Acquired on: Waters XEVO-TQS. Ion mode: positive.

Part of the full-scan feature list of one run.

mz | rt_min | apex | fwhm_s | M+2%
348.967 | 3.59 | 1.1e7 | 25 | -
799.087 | 3.69 | 1.2e7 | 19 | -
799.023 | 3.69 | 1.0e7 | 16 | -
129.061 | 3.74 | 1.6e7 | 28 | -
178.870 | 3.80 | 1.8e7 | 51 | -
267.986 | 3.80 | 1.7e7 | 25 | -
129.189 | 3.80 | 1.4e7 | 19 | -
362.794 | 3.80 | 1.1e7 | 51 | -
348.903 | 3.80 | 1.0e7 | 16 | -
460.543 | 3.80 | 9.8e6 | 44 | -
798.703 | 3.80 | 9.4e6 | 16 | -
128.997 | 3.85 | 1.7e7 | 19 | -
129.125 | 3.85 | 1.7e7 | 19 | -
179.254 | 3.85 | 1.6e7 | 51 | -
178.678 | 3.85 | 1.6e7 | 51 | -
128.933 | 3.85 | 1.6e7 | 19 | -
128.741 | 3.85 | 1.6e7 | 35 | -
267.794 | 3.85 | 1.4e7 | 22 | -
270.034 | 3.85 | 1.1e7 | 13 | -
349.159 | 3.85 | 1.1e7 | 22 | -
179.318 | 3.85 | 1.1e7 | 47 | -
128.613 | 3.85 | 1.1e7 | 16 | -
269.778 | 3.85 | 1.0e7 | 13 | -
269.970 | 3.85 | 1.0e7 | 19 | -
180.727 | 3.90 | 2.5e7 | 44 | -
180.663 | 3.90 | 2.3e7 | 44 | -
269.010 | 3.90 | 2.2e7 | 25 | -
262.928 | 3.90 | 2.2e7 | 32 | -
268.946 | 3.90 | 2.2e7 | 25 | -
268.818 | 3.90 | 2.1e7 | 25 | -
268.690 | 3.90 | 2.1e7 | 25 | -
269.074 | 3.90 | 2.1e7 | 28 | -
268.626 | 3.90 | 2.0e7 | 32 | -
268.882 | 3.90 | 2.0e7 | 28 | -
262.608 | 3.90 | 1.9e7 | 38 | -
269.138 | 3.90 | 1.9e7 | 28 | -
268.754 | 3.90 | 1.9e7 | 28 | -
262.672 | 3.90 | 1.8e7 | 38 | -
263.184 | 3.90 | 1.7e7 | 38 | -
269.202 | 3.90 | 1.6e7 | 28 | -
262.544 | 3.90 | 1.5e7 | 32 | -
345.126 | 3.90 | 1.4e7 | 19 | -
344.998 | 3.90 | 1.4e7 | 19 | -
344.934 | 3.90 | 1.4e7 | 19 | -
344.806 | 3.90 | 1.4e7 | 22 | -
263.248 | 3.90 | 1.3e7 | 25 | -
345.062 | 3.90 | 1.3e7 | 22 | -
262.992 | 3.95 | 2.3e7 | 35 | -
262.864 | 3.95 | 2.1e7 | 38 | -
263.120 | 3.95 | 2.0e7 | 41 | -
263.056 | 3.95 | 2.0e7 | 38 | -
262.800 | 3.95 | 2.0e7 | 38 | -
181.303 | 3.95 | 1.9e7 | 51 | -
178.806 | 3.95 | 1.8e7 | 51 | -
262.736 | 3.95 | 1.8e7 | 41 | -
178.742 | 3.95 | 1.7e7 | 51 | -
344.742 | 3.95 | 1.6e7 | 19 | -
344.870 | 3.95 | 1.6e7 | 22 | -
344.614 | 3.95 | 1.4e7 | 22 | -
262.480 | 3.95 | 1.3e7 | 22 | -
181.367 | 3.95 | 1.2e7 | 35 | -
344.550 | 3.95 | 1.0e7 | 19 | -
334.756 | 4.01 | 2.5e7 | 139 | -
392.945 | 4.01 | 2.2e7 | 22 | -
178.614 | 4.01 | 1.5e7 | 51 | -
686.691 | 4.06 | 1.2e7 | 28 | -
144.939 | 4.11 | 1.9e7 | 44 | -
144.811 | 4.11 | 1.8e7 | 47 | -
145.067 | 4.11 | 1.8e7 | 47 | -
145.131 | 4.11 | 1.7e7 | 44 | -
144.619 | 4.11 | 1.4e7 | 47 | -
145.195 | 4.11 | 1.3e7 | 47 | -
687.139 | 4.11 | 1.0e7 | 25 | -
180.599 | 4.17 | 2.0e7 | 44 | -
139.497 | 4.17 | 1.7e7 | 38 | -
145.003 | 4.17 | 1.7e7 | 44 | -
180.535 | 4.17 | 1.7e7 | 41 | -
144.875 | 4.17 | 1.6e7 | 51 | -
144.747 | 4.17 | 1.5e7 | 51 | -
144.683 | 4.17 | 1.5e7 | 41 | -
180.983 | 4.22 | 2.9e7 | 44 | -
140.329 | 4.22 | 2.8e7 | 38 | -
180.855 | 4.22 | 2.6e7 | 44 | -
181.175 | 4.22 | 2.6e7 | 44 | -
181.239 | 4.22 | 2.5e7 | 44 | -
267.986 | 4.22 | 2.3e7 | 19 | -
268.242 | 4.22 | 1.9e7 | 152 | -
570.131 | 4.22 | 1.2e7 | 19 | -
833.394 | 4.22 | 1.1e7 | 19 | -
798.639 | 4.22 | 9.9e6 | 19 | -
798.703 | 4.22 | 9.5e6 | 19 | -
542.542 | 4.22 | 8.7e6 | 19 | -
140.393 | 4.27 | 1.2e7 | 28 | -
833.266 | 4.27 | 1.1e7 | 19 | -
267.602 | 4.27 | 1.1e7 | 19 | -
460.480 | 4.27 | 1.0e7 | 22 | -
542.414 | 4.27 | 9.5e6 | 13 | -
570.067 | 4.27 | 9.1e6 | 28 | -
267.922 | 4.32 | 2.0e7 | 54 | -
124.067 | 4.32 | 1.4e7 | 19 | -
833.138 | 4.32 | 1.3e7 | 19 | -
123.875 | 4.32 | 1.2e7 | 19 | -
831.474 | 4.32 | 1.1e7 | 16 | -
542.478 | 4.32 | 1.0e7 | 16 | -
570.195 | 4.32 | 9.9e6 | 16 | -
402.227 | 4.32 | 9.9e6 | 16 | -
542.222 | 4.32 | 9.8e6 | 13 | -
834.098 | 4.32 | 9.1e6 | 19 | -
326.498 | 4.32 | 8.7e6 | 19 | -
834.034 | 4.32 | 8.6e6 | 16 | -
268.114 | 4.38 | 2.1e7 | 76 | -
267.794 | 4.38 | 1.8e7 | 19 | -
759.211 | 4.38 | 1.6e7 | 19 | -
832.306 | 4.38 | 1.6e7 | 19 | -
267.666 | 4.38 | 1.4e7 | 19 | -
268.306 | 4.38 | 1.3e7 | 63 | -
124.131 | 4.38 | 1.3e7 | 35 | -
124.003 | 4.38 | 1.3e7 | 38 | -
833.714 | 4.38 | 1.1e7 | 22 | -
798.767 | 4.38 | 1.0e7 | 19 | -
460.159 | 4.38 | 1.0e7 | 22 | -
833.650 | 4.38 | 1.0e7 | 13 | -
165.042 | 4.38 | 1.0e7 | 22 | -
833.586 | 4.38 | 9.7e6 | 16 | -
164.914 | 4.38 | 9.7e6 | 22 | -
685.283 | 4.43 | 1.5e7 | 19 | -
124.195 | 4.43 | 1.4e7 | 19 | -
832.690 | 4.43 | 1.4e7 | 19 | -
685.475 | 4.43 | 1.4e7 | 19 | -
683.426 | 4.43 | 1.3e7 | 22 | -
685.603 | 4.43 | 1.2e7 | 22 | -
832.818 | 4.43 | 1.1e7 | 19 | -
123.747 | 4.43 | 1.0e7 | 19 | -
798.575 | 4.43 | 9.9e6 | 16 | -
798.831 | 4.43 | 9.3e6 | 16 | -
487.045 | 4.75 | 2.9e7 | 204 | -
487.493 | 4.75 | 2.9e7 | 174 | -
487.621 | 4.75 | 2.6e7 | 164 | -
263.056 | 4.75 | 1.6e7 | 25 | -
262.672 | 4.75 | 1.6e7 | 22 | -
487.109 | 4.80 | 2.6e7 | 180 | -
262.864 | 4.80 | 1.7e7 | 25 | -
145.003 | 4.80 | 1.6e7 | 104 | -
262.992 | 4.80 | 1.6e7 | 25 | -
262.736 | 4.80 | 1.5e7 | 22 | -
262.928 | 4.80 | 1.5e7 | 25 | -
144.939 | 4.80 | 1.5e7 | 95 | -
144.747 | 4.80 | 1.5e7 | 60 | -
263.120 | 4.80 | 1.5e7 | 25 | -
240.458 | 4.80 | 1.4e7 | 267 | -
144.875 | 4.80 | 1.3e7 | 92 | -
145.131 | 4.80 | 1.2e7 | 47 | -
144.683 | 4.80 | 1.2e7 | 32 | -
239.818 | 4.85 | 1.1e7 | 101 | -
180.919 | 4.90 | 2.4e7 | 108 | -
181.111 | 4.90 | 2.2e7 | 161 | -
180.983 | 4.90 | 2.1e7 | 164 | -
179.190 | 4.90 | 2.0e7 | 174 | -
180.727 | 4.90 | 2.0e7 | 168 | -
180.791 | 4.90 | 2.0e7 | 114 | -
179.318 | 4.90 | 1.4e7 | 174 | -
459.839 | 4.90 | 1.4e7 | 155 | -
570.387 | 4.90 | 8.3e6 | 22 | -
180.855 | 4.96 | 1.9e7 | 177 | -
485.764 | 4.96 | 1.8e7 | 190 | -
180.663 | 4.96 | 1.7e7 | 108 | -
487.813 | 4.96 | 1.3e7 | 152 | -
349.031 | 4.96 | 1.0e7 | 35 | -
459.967 | 4.96 | 1.0e7 | 38 | -
460.287 | 4.96 | 1.0e7 | 47 | -
513.737 | 5.01 | 1.7e7 | 127 | -
180.599 | 5.01 | 1.5e7 | 98 | -
268.242 | 5.06 | 2.3e7 | 197 | -
348.903 | 5.06 | 1.0e7 | 16 | -
358.953 | 5.11 | 1.3e7 | 133 | -
459.903 | 5.11 | 1.2e7 | 108 | -
798.511 | 5.11 | 1.2e7 | 149 | -
139.689 | 5.17 | 2.4e7 | 127 | -
139.561 | 5.17 | 1.9e7 | 120 | -
487.749 | 5.17 | 1.7e7 | 161 | -
799.215 | 5.17 | 1.3e7 | 51 | -
460.415 | 5.17 | 9.4e6 | 32 | -
487.685 | 5.22 | 2.1e7 | 171 | -
388.528 | 5.22 | 1.6e7 | 276 | -
542.286 | 5.22 | 1.1e7 | 95 | -
356.777 | 5.22 | 1.1e7 | 47 | -
181.175 | 5.27 | 2.0e7 | 177 | -
240.010 | 5.27 | 1.6e7 | 267 | -
834.034 | 5.27 | 1.3e7 | 133 | -
124.003 | 5.27 | 1.1e7 | 54 | -
486.981 | 5.33 | 2.8e7 | 177 | -
487.557 | 5.33 | 2.8e7 | 200 | -
240.074 | 5.33 | 1.7e7 | 267 | -
124.131 | 5.33 | 1.0e7 | 51 | -
268.178 | 5.38 | 2.5e7 | 194 | -
123.939 | 5.38 | 1.1e7 | 16 | -
356.905 | 5.38 | 1.0e7 | 28 | -
460.480 | 5.38 | 9.8e6 | 41 | -
356.713 | 5.38 | 9.6e6 | 35 | -
240.522 | 5.43 | 1.2e7 | 54 | -
686.499 | 5.43 | 1.0e7 | 35 | -
356.649 | 5.43 | 1.0e7 | 35 | -
140.201 | 5.48 | 2.7e7 | 117 | -
832.242 | 5.48 | 1.7e7 | 149 | -
832.754 | 5.48 | 1.5e7 | 164 | -
181.303 | 5.48 | 1.5e7 | 95 | -
609.817 | 5.48 | 1.4e7 | 158 | -
799.023 | 5.48 | 1.2e7 | 142 | -
799.087 | 5.48 | 1.1e7 | 98 | -
542.222 | 5.48 | 1.1e7 | 82 | -
610.009 | 5.54 | 1.3e7 | 142 | -
610.137 | 5.54 | 1.2e7 | 164 | -
609.561 | 5.54 | 1.0e7 | 60 | -
834.226 | 5.54 | 9.4e6 | 35 | -
798.703 | 5.59 | 1.3e7 | 101 | -
761.259 | 5.59 | 1.0e7 | 32 | -
139.625 | 5.64 | 2.8e7 | 108 | -
140.265 | 5.64 | 2.5e7 | 108 | -
181.239 | 5.64 | 1.8e7 | 171 | -
334.756 | 5.64 | 1.2e7 | 32 | -
798.767 | 5.64 | 1.2e7 | 101 | -
124.067 | 5.64 | 1.1e7 | 51 | -
542.414 | 5.64 | 1.1e7 | 79 | -
686.755 | 5.64 | 1.0e7 | 19 | -
799.151 | 5.64 | 1.0e7 | 51 | -
687.011 | 5.64 | 1.0e7 | 28 | -
686.563 | 5.64 | 9.8e6 | 22 | -
798.447 | 5.64 | 9.8e6 | 32 | -
181.047 | 5.69 | 2.2e7 | 177 | -
832.818 | 5.69 | 1.6e7 | 155 | -
798.831 | 5.69 | 1.2e7 | 114 | -
798.639 | 5.69 | 1.2e7 | 120 | -
542.158 | 5.69 | 1.1e7 | 57 | -
799.407 | 5.69 | 1.1e7 | 57 | -
534.477 | 5.69 | 9.9e6 | 22 | -
710.310 | 5.69 | 9.8e6 | 13 | -
610.265 | 5.69 | 9.6e6 | 19 | -
686.179 | 5.75 | 1.6e7 | 204 | -
140.329 | 5.75 | 1.4e7 | 85 | -
239.882 | 5.75 | 1.4e7 | 261 | -
798.895 | 5.75 | 1.2e7 | 108 | -
622.362 | 5.75 | 1.2e7 | 32 | -
358.377 | 5.80 | 1.5e7 | 188 | -
305.692 | 5.80 | 1.2e7 | 44 | -
267.538 | 5.85 | 1.8e7 | 181 | -
387.888 | 5.85 | 1.4e7 | 207 | -
833.138 | 5.85 | 1.4e7 | 127 | -
609.881 | 5.91 | 1.3e7 | 161 | -
833.714 | 5.91 | 1.2e7 | 98 | -
609.753 | 5.96 | 1.2e7 | 152 | -
686.819 | 5.96 | 1.0e7 | 76 | -
358.633 | 6.01 | 1.4e7 | 139 | -
686.435 | 6.06 | 1.3e7 | 82 | -
402.035 | 6.06 | 1.2e7 | 79 | -
270.290 | 6.06 | 1.1e7 | 76 | -
358.313 | 6.06 | 1.1e7 | 66 | -
798.447 | 6.06 | 9.9e6 | 28 | -
269.650 | 6.12 | 1.9e7 | 191 | -
358.825 | 6.12 | 1.3e7 | 127 | -
358.890 | 6.12 | 1.2e7 | 95 | -
834.290 | 6.12 | 9.6e6 | 25 | -
758.955 | 6.17 | 2.9e7 | 194 | -
758.443 | 6.17 | 2.7e7 | 188 | -
759.019 | 6.17 | 2.7e7 | 204 | -
759.211 | 6.17 | 2.6e7 | 197 | -
759.915 | 6.17 | 2.4e7 | 204 | -
832.690 | 6.17 | 1.7e7 | 155 | -
760.555 | 6.17 | 1.6e7 | 191 | -
831.666 | 6.17 | 1.5e7 | 171 | -
832.498 | 6.17 | 1.5e7 | 174 | -
832.882 | 6.17 | 1.4e7 | 164 | -
833.330 | 6.17 | 1.4e7 | 130 | -
833.970 | 6.17 | 1.3e7 | 136 | -
609.689 | 6.17 | 1.2e7 | 136 | -
542.350 | 6.17 | 1.0e7 | 60 | -
145.131 | 6.17 | 9.4e6 | 25 | -
758.763 | 6.22 | 2.7e7 | 210 | -
758.827 | 6.22 | 2.7e7 | 188 | -
759.147 | 6.22 | 2.5e7 | 200 | -
685.475 | 6.22 | 1.9e7 | 219 | -
831.858 | 6.22 | 1.8e7 | 177 | -
760.811 | 6.22 | 1.5e7 | 172 | -
760.939 | 6.22 | 1.3e7 | 156 | -
760.683 | 6.22 | 1.3e7 | 175 | -
358.441 | 6.22 | 1.3e7 | 161 | -
761.131 | 6.22 | 1.2e7 | 139 | -
833.586 | 6.22 | 1.2e7 | 123 | -
609.945 | 6.22 | 1.2e7 | 136 | -
709.925 | 6.22 | 1.0e7 | 25 | -
686.115 | 6.27 | 1.9e7 | 216 | -
757.419 | 6.27 | 1.9e7 | 185 | -
833.010 | 6.27 | 1.5e7 | 149 | -
358.505 | 6.27 | 1.4e7 | 178 | -
686.371 | 6.27 | 1.4e7 | 149 | -
833.650 | 6.27 | 1.1e7 | 98 | -
799.215 | 6.27 | 1.1e7 | 19 | -
666.208 | 6.27 | 1.1e7 | 28 | -
609.625 | 6.27 | 1.1e7 | 98 | -
144.811 | 6.27 | 1.1e7 | 25 | -
799.279 | 6.27 | 1.0e7 | 32 | -
401.907 | 6.27 | 9.0e6 | 25 | -
758.571 | 6.33 | 2.8e7 | 185 | -
758.507 | 6.33 | 2.8e7 | 188 | -
759.979 | 6.33 | 2.8e7 | 185 | -
832.178 | 6.33 | 1.7e7 | 183 | -
833.778 | 6.33 | 1.4e7 | 120 | -
761.003 | 6.33 | 1.3e7 | 155 | -
610.201 | 6.33 | 1.3e7 | 130 | -
834.098 | 6.33 | 1.1e7 | 111 | -
834.226 | 6.33 | 1.1e7 | 32 | -
686.307 | 6.38 | 1.4e7 | 207 | -
833.842 | 6.38 | 1.3e7 | 114 | -
833.202 | 6.38 | 1.2e7 | 149 | -
251.149 | 6.38 | 1.1e7 | 16 | -
683.426 | 6.43 | 2.0e7 | 194 | -
831.986 | 6.43 | 1.9e7 | 177 | -
685.923 | 6.43 | 1.8e7 | 210 | -
832.114 | 6.43 | 1.8e7 | 177 | -
831.794 | 6.43 | 1.6e7 | 188 | -
832.306 | 6.43 | 1.6e7 | 168 | -
832.370 | 6.43 | 1.6e7 | 158 | -
832.946 | 6.43 | 1.5e7 | 152 | -
761.067 | 6.43 | 1.3e7 | 146 | -
610.073 | 6.43 | 1.3e7 | 123 | -
251.021 | 6.43 | 1.2e7 | 35 | -
761.195 | 6.43 | 1.2e7 | 79 | -
710.310 | 6.43 | 1.1e7 | 22 | -
759.659 | 6.49 | 2.4e7 | 191 | -
831.730 | 6.49 | 2.1e7 | 146 | -
831.922 | 6.49 | 1.7e7 | 174 | -
832.626 | 6.49 | 1.7e7 | 139 | -
833.522 | 6.49 | 1.5e7 | 139 | -
833.074 | 6.49 | 1.5e7 | 142 | -
833.266 | 6.49 | 1.4e7 | 120 | -
831.602 | 6.49 | 1.4e7 | 139 | -
834.162 | 6.49 | 1.3e7 | 35 | -
831.474 | 6.49 | 1.3e7 | 104 | -
831.538 | 6.49 | 1.3e7 | 120 | -
833.458 | 6.49 | 1.2e7 | 108 | -
534.477 | 6.49 | 1.0e7 | 32 | -
542.094 | 6.49 | 1.0e7 | 38 | -
610.265 | 6.49 | 9.8e6 | 60 | -
832.562 | 6.54 | 1.6e7 | 161 | -
358.761 | 6.54 | 1.4e7 | 161 | -
757.355 | 6.54 | 1.4e7 | 158 | -
387.824 | 6.54 | 1.4e7 | 194 | -
358.697 | 6.54 | 1.4e7 | 155 | -
358.569 | 6.54 | 1.3e7 | 188 | -
686.499 | 6.54 | 1.2e7 | 41 | -
757.483 | 6.59 | 2.8e7 | 191 | -
759.467 | 6.59 | 2.7e7 | 188 | -
758.635 | 6.59 | 2.6e7 | 204 | -
402.099 | 6.59 | 1.4e7 | 264 | -
798.959 | 6.59 | 1.3e7 | 114 | -
833.394 | 6.59 | 1.3e7 | 120 | -
798.575 | 6.59 | 1.2e7 | 149 | -
686.883 | 6.59 | 1.0e7 | 57 | -
238.345 | 6.64 | 2.6e7 | 19 | -
305.628 | 6.64 | 1.7e7 | 283 | -
760.491 | 6.64 | 1.6e7 | 191 | -
760.875 | 6.64 | 1.5e7 | 158 | -
833.906 | 6.64 | 1.2e7 | 123 | -
760.619 | 6.70 | 1.4e7 | 152 | -
359.018 | 6.70 | 1.2e7 | 114 | -
759.083 | 6.75 | 2.8e7 | 185 | -
759.403 | 6.75 | 2.3e7 | 188 | -
832.050 | 6.75 | 2.0e7 | 187 | -
686.243 | 6.75 | 1.5e7 | 210 | -
402.227 | 6.75 | 1.2e7 | 267 | -
401.843 | 6.75 | 1.0e7 | 41 | -
832.434 | 6.80 | 1.5e7 | 152 | -
542.286 | 6.80 | 1.1e7 | 25 | -
303.644 | 6.85 | 1.7e7 | 174 | -
358.890 | 6.85 | 1.2e7 | 44 | -
709.925 | 6.85 | 1.1e7 | 19 | -
267.666 | 6.91 | 2.3e7 | 174 | -
267.602 | 6.91 | 2.0e7 | 174 | -
240.202 | 6.91 | 1.8e7 | 273 | -
240.330 | 6.91 | 1.7e7 | 245 | -
240.394 | 6.91 | 1.5e7 | 232 | -
388.592 | 6.91 | 1.4e7 | 171 | -
240.522 | 6.91 | 1.3e7 | 79 | -
240.138 | 6.96 | 1.6e7 | 273 | -
270.290 | 6.96 | 9.9e6 | 25 | -
685.603 | 7.01 | 1.9e7 | 191 | -
358.313 | 7.01 | 1.1e7 | 83 | -
181.303 | 7.01 | 1.0e7 | 25 | -
798.703 | 7.01 | 1.0e7 | 32 | -
761.195 | 7.07 | 1.0e7 | 22 | -
267.858 | 7.12 | 2.9e7 | 191 | -
267.730 | 7.12 | 2.5e7 | 194 | -
267.474 | 7.12 | 1.6e7 | 168 | -
267.794 | 7.17 | 2.7e7 | 188 | -
268.306 | 7.17 | 1.8e7 | 191 | -
513.737 | 7.17 | 1.2e7 | 16 | -
665.760 | 7.17 | 9.3e6 | 28 | -
178.998 | 7.28 | 2.4e7 | 174 | -
178.678 | 7.28 | 2.2e7 | 174 | -
178.934 | 7.28 | 2.1e7 | 174 | -
178.742 | 7.28 | 2.0e7 | 174 | -
